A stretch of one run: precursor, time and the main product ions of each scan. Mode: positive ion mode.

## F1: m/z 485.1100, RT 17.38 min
m/z (Th)|Rel. Int.
485.113|100
482.293|3
483.123|3
483.292|2
461.233|2
482.799|2
216.916|2
100.132|1
350.676|1
454.691|1
256.002|1
262.804|1
452.770|1
175.923|1
217.203|1
369.093|1
429.344|1
352.845|1
200.940|1
203.894|1
308.166|1
416.984|1
475.381|1
232.196|1
290.697|1
306.812|1
318.105|1
171.826|1
403.184|1
404.004|1
481.821|1
165.161|1
363.391|1
474.046|1
181.049|1
241.726|1

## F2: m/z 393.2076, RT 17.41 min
m/z (Th)|Rel. Int.
393.208|100
308.243|10
317.796|10
241.071|9
228.110|9
150.032|9
374.299|8
324.795|8
350.985|8
135.117|8
283.329|8
199.153|8
339.411|8
351.168|7
391.311|7
109.101|7
197.130|7
243.208|7
355.219|7
356.413|7
190.937|7
235.211|7
323.193|7
184.075|7
338.067|7
391.185|7
391.248|5

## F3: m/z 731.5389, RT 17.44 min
m/z (Th)|Rel. Int.
377.264|100
378.268|26
729.445|13
474.375|10
339.885|9
265.972|9
316.159|9
294.943|8
455.311|8
374.245|8
377.328|8
261.125|8
421.332|8
158.966|7
407.379|7
681.452|7
128.952|7
472.339|7
541.547|7
545.222|7
729.541|7
375.193|7
377.007|7
452.850|7
531.364|7
373.318|6
333.843|6
420.192|6
622.725|6
215.148|6
378.209|6
547.012|6
228.962|6
431.350|6

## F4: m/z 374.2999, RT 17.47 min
m/z (Th)|Rel. Int.
374.305|100
313.976|37
372.227|34
315.215|31
224.267|25
321.243|25
328.659|25
371.162|25
157.102|25
197.133|25
308.712|25
372.167|23
325.768|23
346.329|23
245.234|21
140.005|21
358.302|20
304.971|20
356.139|20
305.159|18
263.243|17

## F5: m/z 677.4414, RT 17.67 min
m/z (Th)|Rel. Int.
677.445|100
173.080|14
634.426|10
311.262|9
326.832|9
535.474|9
376.316|8
509.153|8
625.703|8
507.367|8
184.061|8
189.030|8
270.270|8
294.933|8
443.300|8
632.593|8
463.462|7
401.276|7
514.877|7
416.793|7
106.111|7
321.332|7
490.470|7
547.478|7
647.385|7
657.446|7
227.098|7
581.718|7
452.973|6
135.921|6
675.356|6
675.658|6
657.643|5

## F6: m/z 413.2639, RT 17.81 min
m/z (Th)|Rel. Int.
413.266|100
301.140|10
371.161|8
349.178|8
411.299|6
410.248|6
365.286|5
411.349|5
372.157|5
372.204|5
353.810|5
118.967|5
247.729|4
297.204|4
356.266|4
160.125|4
171.096|4
177.126|4
218.204|4
250.175|4
318.293|4
331.903|4
362.298|4
157.030|4
222.037|4
146.070|4
371.309|4
347.204|4
303.235|3
315.151|3
115.063|3
140.956|3
152.079|3
332.143|3

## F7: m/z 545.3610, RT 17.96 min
m/z (Th)|Rel. Int.
545.363|100
543.116|17
256.125|10
527.335|9
321.165|9
217.104|8
184.891|8
487.319|8
318.790|8
449.354|8
300.069|7
336.933|7
524.021|7
542.107|7
483.285|7
543.355|7
543.480|7
143.126|7
320.309|7
127.975|7
411.107|7
538.748|7
481.335|6
303.197|6
306.209|6
328.150|6
339.162|6
530.415|6
511.315|6
398.148|6
300.969|6
543.434|6
120.966|6

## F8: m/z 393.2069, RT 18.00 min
m/z (Th)|Rel. Int.
393.210|100
205.080|9
269.227|8
163.118|8
388.419|8
123.985|7
165.130|7
391.286|7
155.140|7
185.124|6
213.182|6
307.230|6
390.296|6
197.978|6
113.095|6
206.113|6
261.260|6
125.131|6
389.239|6
111.127|5
153.075|5
174.987|5
199.150|5
357.074|5
309.975|5
357.353|5
391.351|5
265.248|5
391.197|4

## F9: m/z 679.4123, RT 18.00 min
m/z (Th)|Rel. Int.
679.416|100
677.448|18
219.173|7
439.265|7
337.145|6
677.250|6
465.220|5
301.162|5
487.464|5
214.816|5
388.854|5
463.381|5
197.975|5
299.200|5
366.916|5
430.916|5
677.685|5
366.085|5
559.813|5
676.425|5
469.036|4
511.315|4
520.474|4
649.640|4
283.259|4
545.993|4
576.368|4
533.375|4
313.228|4
662.953|4
436.329|4
440.517|4
577.678|4
615.499|4
536.759|4
407.202|4

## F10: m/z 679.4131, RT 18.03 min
m/z (Th)|Rel. Int.
679.418|100
677.435|6
677.451|4
349.867|4
401.216|4
265.958|3
674.817|3
158.963|3
167.147|3
339.157|3
305.962|3
535.469|3
424.274|3
661.573|3
521.443|3
677.674|3
140.071|3
323.079|3
407.230|3
676.312|3
263.055|3
323.188|3
677.234|3
676.666|3
609.539|3
639.232|3
220.181|3
283.165|3
426.149|3
136.053|3
388.835|3
404.908|3
491.479|3
596.985|3
629.627|3
272.966|2

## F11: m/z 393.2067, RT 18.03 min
m/z (Th)|Rel. Int.
393.210|100
171.122|8
146.992|6
219.172|6
232.156|6
323.258|6
251.165|6
329.249|6
329.330|5
168.170|5
209.127|5
381.701|5
121.097|5
276.198|5
391.219|5
382.382|5
125.129|5
226.952|5
123.114|5
145.104|5
237.852|5
289.899|4
189.093|4
240.910|4
311.150|4
357.270|4
387.756|4

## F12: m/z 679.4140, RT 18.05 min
m/z (Th)|Rel. Int.
679.419|100
677.445|29
612.082|8
603.099|7
146.119|7
524.901|7
536.487|7
535.463|7
244.942|6
401.220|6
615.492|6
496.309|6
663.670|6
306.906|6
311.248|6
384.186|6
465.319|6
542.121|6
643.880|6
321.328|6
506.618|6
200.965|6
614.433|6
339.202|5
537.469|5
544.181|5
338.854|5
536.316|5
597.374|5
613.486|5
309.127|5
385.174|5
519.516|5
474.179|5
488.857|5
538.148|5

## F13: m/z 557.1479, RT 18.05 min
m/z (Th)|Rel. Int.
557.149|100
554.262|22
555.261|13
444.423|9
373.083|9
489.292|9
282.964|8
200.949|8
553.848|8
548.745|8
553.431|8
362.215|7
107.085|7
495.352|7
553.356|7
354.191|7
554.354|7
155.076|6
352.792|6
555.350|6
469.958|6
488.189|6
100.034|6
419.258|6
218.954|6
299.248|6
463.890|6
420.882|6
243.214|6
420.180|6
434.912|6
555.400|6
361.193|5
513.247|5
554.879|5
553.247|5

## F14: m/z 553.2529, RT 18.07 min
m/z (Th)|Rel. Int.
553.251|100
225.036|13
157.100|13
226.955|9
457.317|9
415.104|9
533.357|9
252.842|9
355.060|9
97.100|8
371.102|8
509.988|8
158.971|8
320.858|8
401.351|8
430.082|8
484.042|8
546.728|8
152.025|8
299.057|8
256.253|7
551.613|7
533.522|7
285.010|7
350.255|7
549.757|7
549.879|7
229.070|7
335.831|7
373.091|7
438.981|7
133.086|7
208.027|7
211.026|7
281.055|7
285.097|7

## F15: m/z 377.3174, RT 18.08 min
m/z (Th)|Rel. Int.
377.318|100
157.102|31
142.075|16
309.204|12
143.085|10
171.117|10
375.247|9
158.112|9
252.226|9
375.293|9
288.035|8
105.069|8
211.150|7
374.311|7
339.151|7
159.122|7
135.110|7
291.233|7
330.317|7
243.223|7
273.987|7
293.226|7
316.222|7
262.887|6
264.911|6
272.079|6
333.246|6
355.136|6
121.031|6
160.118|6
173.134|6
196.125|6
275.190|6
209.151|6
149.136|6
197.119|6

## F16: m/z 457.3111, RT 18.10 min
m/z (Th)|Rel. Int.
457.313|100
315.232|30
455.314|18
333.237|18
316.234|9
219.211|8
426.861|8
149.130|8
423.279|8
203.141|8
441.383|8
166.045|8
371.153|8
408.960|8
205.123|7
316.382|7
455.373|7
357.240|7
376.841|7
419.361|7
439.461|7
454.287|7
265.190|6
441.316|6
121.097|6
353.163|6
371.080|6
371.241|6
166.081|6
191.111|6
337.116|6
410.341|6
133.093|6
413.213|6
147.121|5
318.893|5

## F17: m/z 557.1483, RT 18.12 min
m/z (Th)|Rel. Int.
557.152|100
226.953|7
555.354|7
555.271|7
554.259|7
373.114|6
287.197|5
305.036|5
423.177|5
535.603|5
489.809|4
525.312|4
554.860|4
217.097|4
191.182|4
161.048|4
330.690|4
491.114|4
227.127|4
343.176|4
382.149|4
528.395|4
554.009|4
221.124|4
259.087|4
175.071|3
430.911|3
382.912|3
401.866|3
535.990|3
139.046|3
362.935|3
363.182|3
553.956|3
287.262|3
442.751|3

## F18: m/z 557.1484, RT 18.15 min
m/z (Th)|Rel. Int.
557.150|100
555.317|11
554.369|9
382.106|6
507.514|6
196.937|6
352.898|6
292.994|5
371.336|5
158.094|5
282.264|5
364.290|5
303.894|5
536.422|5
355.080|5
495.348|5
536.510|5
554.244|5
544.459|4
555.470|4
531.923|4
539.421|4
136.109|4
313.309|4
423.159|4
301.124|4
367.675|4
421.936|4
136.055|4
205.140|4
488.717|4
494.272|4
357.070|4
537.432|4
555.437|4

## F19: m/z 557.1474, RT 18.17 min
m/z (Th)|Rel. Int.
557.152|100
554.363|10
217.100|7
190.167|7
539.423|6
372.288|6
468.575|6
137.130|6
555.350|6
354.926|6
360.731|6
554.841|6
498.573|5
546.449|5
555.432|5
290.873|5
112.050|5
244.777|5
353.270|5
440.212|5
357.154|5
367.278|5
371.102|5
401.463|5
371.071|5
226.961|4
245.220|4
418.326|4
555.470|4
473.382|4
492.230|4
511.171|4
555.254|4
424.170|4
480.401|4
425.138|4

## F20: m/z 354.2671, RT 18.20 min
m/z (Th)|Rel. Int.
354.272|100
315.161|22
143.145|17
273.874|15
331.186|15
247.250|13
288.850|13
330.270|13
139.908|13
321.004|13
125.093|12
288.910|12
163.991|11
209.191|11
219.815|11
198.028|11
227.194|11
273.917|10
328.179|10
350.955|10
301.287|10
337.302|10
319.289|9

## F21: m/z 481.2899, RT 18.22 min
m/z (Th)|Rel. Int.
479.438|100
481.290|84
462.429|38
321.326|33
461.426|27
355.219|18
441.314|18
322.334|18
421.355|16
226.133|14
479.338|14
479.246|12
125.109|11
126.109|10
239.091|10
350.415|10
356.232|10
413.293|10
343.228|10
422.349|10
225.139|9
241.773|9
312.693|9
478.210|9
159.117|8
289.151|8
463.261|8
464.340|8
380.458|8
442.298|8
461.365|8
384.284|8
98.970|8
163.141|8
443.237|8
423.389|7

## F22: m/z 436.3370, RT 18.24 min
m/z (Th)|Rel. Int.
436.339|100
357.355|6
433.334|2
301.296|2
421.357|2
425.452|2
339.338|2
186.057|2
329.157|2
371.163|2
419.253|2
245.841|2
358.357|1
141.121|1
297.295|1
330.184|1
347.182|1
426.327|1
341.349|1
256.135|1
308.187|1
194.979|1
401.237|1
113.046|1
419.381|1
430.880|1
434.295|1
371.118|1
234.747|1
345.393|1
359.362|1
214.994|1
295.057|1
252.878|1
296.193|1
322.658|1

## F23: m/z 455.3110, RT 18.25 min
m/z (Th)|Rel. Int.
455.310|100
315.158|11
315.241|10
250.283|10
185.116|9
291.270|8
333.245|8
413.189|8
137.086|7
452.292|7
187.150|7
113.089|7
359.143|7
194.113|6
453.215|6
318.023|6
411.378|6
415.247|6
453.344|6
233.009|6
329.172|6
389.197|6
50.019|6
189.159|6
453.397|6
241.130|5
439.462|5
452.809|5
397.395|5
438.411|5
453.292|5
161.056|5
273.263|5
397.089|5
436.354|5

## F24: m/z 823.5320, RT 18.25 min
m/z (Th)|Rel. Int.
823.538|100
821.480|14
733.871|11
265.970|9
485.445|9
821.994|9
359.063|9
436.354|9
685.241|9
283.768|9
490.797|8
407.279|8
81.012|8
480.411|8
650.870|8
391.280|8
781.706|8
149.053|8
184.072|8
362.928|8
385.147|8
337.128|7
357.135|7
821.583|7
118.858|7
329.230|7
158.967|7
286.070|7
393.224|7
554.332|7
626.421|7
819.827|7
149.129|7
232.988|7
343.653|7
353.271|7

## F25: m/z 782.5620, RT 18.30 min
m/z (Th)|Rel. Int.
184.072|100
782.571|64
780.514|52
779.515|45
101.966|13
52.055|13
185.074|13
468.369|11
494.362|11
226.948|10
391.993|9
478.187|9
686.638|8
217.107|8
103.982|8
325.214|8
304.259|8
695.543|8
332.281|8
342.153|8
507.363|8
713.419|8
610.612|7
612.714|7
649.697|7
326.211|7
478.402|7
499.375|7
556.494|7
753.999|7
186.065|7
242.919|7
531.026|7
579.920|7
697.518|7
391.174|7

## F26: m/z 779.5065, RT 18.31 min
m/z (Th)|Rel. Int.
779.513|100
184.070|27
325.216|11
185.082|9
218.154|8
775.585|7
251.036|7
479.277|7
709.172|7
146.978|6
607.409|6
471.099|6
301.214|6
147.112|6
653.354|6
740.939|6
442.290|6
56.990|5
441.792|5
617.570|5
635.359|5
226.951|5
385.342|5
481.310|5
760.620|5
217.141|5
301.128|5
319.217|5
597.487|5
693.962|4
777.570|4
775.499|4

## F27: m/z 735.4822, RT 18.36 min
m/z (Th)|Rel. Int.
735.489|100
226.949|19
474.376|11
465.882|10
462.884|10
135.124|9
441.236|8
733.580|8
222.126|7
498.916|7
528.066|7
152.942|7
337.142|7
475.386|7
733.526|7
325.219|7
476.388|7
658.528|7
665.549|7
270.981|6
553.460|6
568.293|6
732.540|6
413.269|6
597.506|6
460.891|6
629.388|6
319.046|6
335.780|6
497.193|6
731.466|6
236.139|6
636.664|6
319.138|6
619.758|6
667.111|6

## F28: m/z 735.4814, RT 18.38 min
m/z (Th)|Rel. Int.
735.485|100
474.380|10
158.965|10
226.950|9
455.307|7
725.461|6
286.958|6
480.384|6
439.152|5
732.177|5
118.082|5
170.176|4
357.142|4
451.263|4
469.924|4
538.494|4
689.479|4
731.125|4
733.120|4
733.497|4
362.942|4
456.365|4
341.015|4
387.168|4
387.243|4
460.865|4
498.385|4
677.519|4
731.559|4
140.963|4
236.139|4
309.285|4
645.851|4
565.090|4
592.297|4
598.455|4

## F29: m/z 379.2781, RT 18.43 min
m/z (Th)|Rel. Int.
379.281|100
377.325|31
376.317|15
143.088|10
185.137|6
338.320|6
211.888|6
277.192|5
159.120|5
377.224|5
141.064|5
336.152|5
107.971|5
115.936|5
313.211|5
252.188|4
199.142|4
310.214|4
120.085|4
222.019|4
275.699|4
308.897|4
129.065|4
370.053|4
226.955|4
377.123|4
135.117|4
195.173|4
245.152|4
251.187|4
293.237|4
294.213|4
330.289|4
357.733|4
374.238|4
148.976|4

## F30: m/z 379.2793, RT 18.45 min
m/z (Th)|Rel. Int.
379.281|100
377.320|33
376.318|31
252.197|7
377.150|5
157.101|5
191.088|4
331.266|4
95.088|4
205.848|4
244.927|4
335.660|4
161.135|4
364.370|4
377.264|4
177.166|4
325.883|4
268.239|4
317.207|4
377.179|4
195.120|3
308.246|3
329.920|3
171.117|3
145.097|3
323.015|3
235.299|3
240.898|3
366.851|3
370.846|3
251.133|3
323.387|3
185.967|3
332.277|3
149.129|3
308.030|3

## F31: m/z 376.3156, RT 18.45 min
m/z (Th)|Rel. Int.
376.317|100
374.370|14
158.101|9
309.208|8
130.075|8
217.191|7
117.068|7
116.060|7
265.190|7
251.039|7
374.245|7
160.125|6
184.118|6
133.103|6
253.194|6
300.079|6
323.266|6
182.940|6
210.994|6
306.160|6

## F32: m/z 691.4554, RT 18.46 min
m/z (Th)|Rel. Int.
691.458|100
689.512|8
216.924|5
688.484|5
606.884|5
173.125|5
359.184|5
680.502|4
472.889|4
628.405|4
672.628|4
469.367|4
555.846|4
377.305|4
563.228|4
149.136|4
351.918|4
321.250|4
355.133|3
284.244|3
621.955|3
338.170|3
380.292|3
198.968|3
680.715|3
229.031|3
252.884|3
585.286|3
684.454|3
689.634|3
421.078|3
548.088|3
391.914|3
627.442|3
655.651|3
689.111|3

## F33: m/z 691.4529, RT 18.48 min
m/z (Th)|Rel. Int.
691.455|100
337.137|11
265.964|10
689.640|10
689.516|10
213.965|6
632.457|6
526.928|6
405.221|6
563.662|6
678.053|6
129.987|5
494.476|5
519.299|5
624.454|5
420.780|5
556.798|5
218.122|5
255.931|5
673.485|5
689.576|5
62.964|5
268.963|5
383.298|5
498.925|5
117.070|5
556.836|5
590.536|5
669.390|5
133.050|4
200.952|4
676.122|4
687.638|4
474.006|4
489.527|4
351.086|4

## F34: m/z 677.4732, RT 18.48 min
m/z (Th)|Rel. Int.
677.480|100
535.468|14
376.312|13
675.460|12
265.965|11
268.852|10
136.067|10
642.437|10
666.633|10
270.974|10
675.558|9
243.155|9
252.884|9
303.277|9
396.141|9
657.185|9
638.357|8
659.606|8
414.123|8
608.203|8
184.880|8
207.169|8
569.442|8
675.170|8
422.345|8
675.514|8
226.948|7
152.069|7
322.136|7
371.137|7
504.922|7
637.026|7
283.259|7
497.161|7
536.487|7
605.463|7

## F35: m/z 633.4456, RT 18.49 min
m/z (Th)|Rel. Int.
633.450|100
226.949|20
430.918|16
362.924|14
631.403|13
499.908|12
631.357|11
269.943|11
293.189|10
255.006|10
294.939|10
120.987|9
351.224|9
156.983|9
278.236|9
614.502|9
427.243|9
283.983|9
536.713|9
547.375|9
302.207|9
391.307|9
320.862|8
484.283|8
551.775|8
158.963|8
218.107|8
265.962|8
320.951|8
461.391|8
571.348|8
602.064|8
242.931|8
362.859|8
631.449|8
631.580|8

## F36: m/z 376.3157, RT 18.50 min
m/z (Th)|Rel. Int.
376.316|100
329.233|5
123.118|4
173.081|3
157.095|3
152.067|3
307.094|3
309.205|3
313.912|3
158.967|3
174.940|3
173.977|3
268.950|3
97.096|3
153.819|3
223.142|3
241.909|3
251.175|3
91.915|3
239.174|3
374.111|3
169.103|3
288.005|3
307.901|3
243.944|3
253.185|3
215.105|2
252.194|2
307.164|2
334.319|2
226.963|2
305.153|2
292.794|2
359.214|2
260.889|2

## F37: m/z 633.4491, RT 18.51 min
m/z (Th)|Rel. Int.
633.454|100
362.918|30
226.951|25
158.963|19
631.082|11
338.217|10
631.449|10
173.075|9
243.226|9
287.023|8
430.918|8
174.093|8
519.312|8
498.896|8
619.486|8
630.450|8
432.927|8
124.016|8
448.300|7
499.374|7
592.225|7
88.054|7
459.230|7
482.795|7
582.198|7
231.093|7
499.895|7
503.233|7
360.161|7
563.313|7
585.492|7
586.461|7
213.107|7
265.968|6
351.743|6
431.904|6

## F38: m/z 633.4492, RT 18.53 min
m/z (Th)|Rel. Int.
633.455|100
430.918|18
226.951|13
158.956|10
362.927|9
615.484|7
497.951|7
562.420|6
277.182|6
546.421|6
184.885|6
497.345|6
176.988|5
376.312|5
551.481|5
91.056|5
316.821|5
359.134|5
588.424|5
295.049|5
492.318|5
379.310|5
561.401|5
564.451|5
599.541|5
566.882|5
332.186|4
369.256|4
431.912|4
599.800|4
173.138|4
265.965|4
363.933|4
587.372|4
397.247|4
630.506|4

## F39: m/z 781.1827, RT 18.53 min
m/z (Th)|Rel. Int.
184.073|100
781.181|90
779.517|42
778.535|22
158.049|15
226.946|15
185.078|12
158.971|12
577.329|11
80.944|10
338.242|10
642.295|10
455.318|10
588.067|9
61.081|9
371.060|9
579.344|9
631.261|9
246.887|9
304.984|9
590.579|9
750.662|9
217.969|9
239.959|9
270.987|9
315.112|9
355.144|9
559.299|9
638.588|9
737.859|9
255.810|8
376.300|8
379.077|8
676.789|8
761.476|8
430.995|8

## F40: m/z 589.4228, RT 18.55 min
m/z (Th)|Rel. Int.
589.424|100
587.542|14
347.804|11
217.104|11
587.400|11
456.298|11
368.377|9
587.476|9
257.008|9
574.516|9
373.183|8
481.222|8
415.294|8
586.880|7
333.199|7
313.827|7
197.082|7
392.781|7
551.331|7
569.308|7
372.169|7
430.924|7
373.252|6
380.784|6
362.234|6
459.288|6
529.480|6
523.416|6
586.518|6
451.124|6
158.971|6
575.537|6
173.077|6
175.032|6
307.897|6
350.184|6

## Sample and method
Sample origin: Peltigera hymenina (lichen)
MS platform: maXis
Study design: Surface scrapes from 110 spots of a single Peltigera lichen piece were extracted and analysed by LC-MS/MS to map small molecules and assign them to the microbial producers. The runs are spatial samples of one specimen, with no treatment groups.
Extract: 50:50 acetonitrile/water
Method: UHPLC C18, Maxis Q-TOF, positive ESI
Material: lichen surface scrape
Dataset: Peltigera sp Lichen Average Surface Scrape
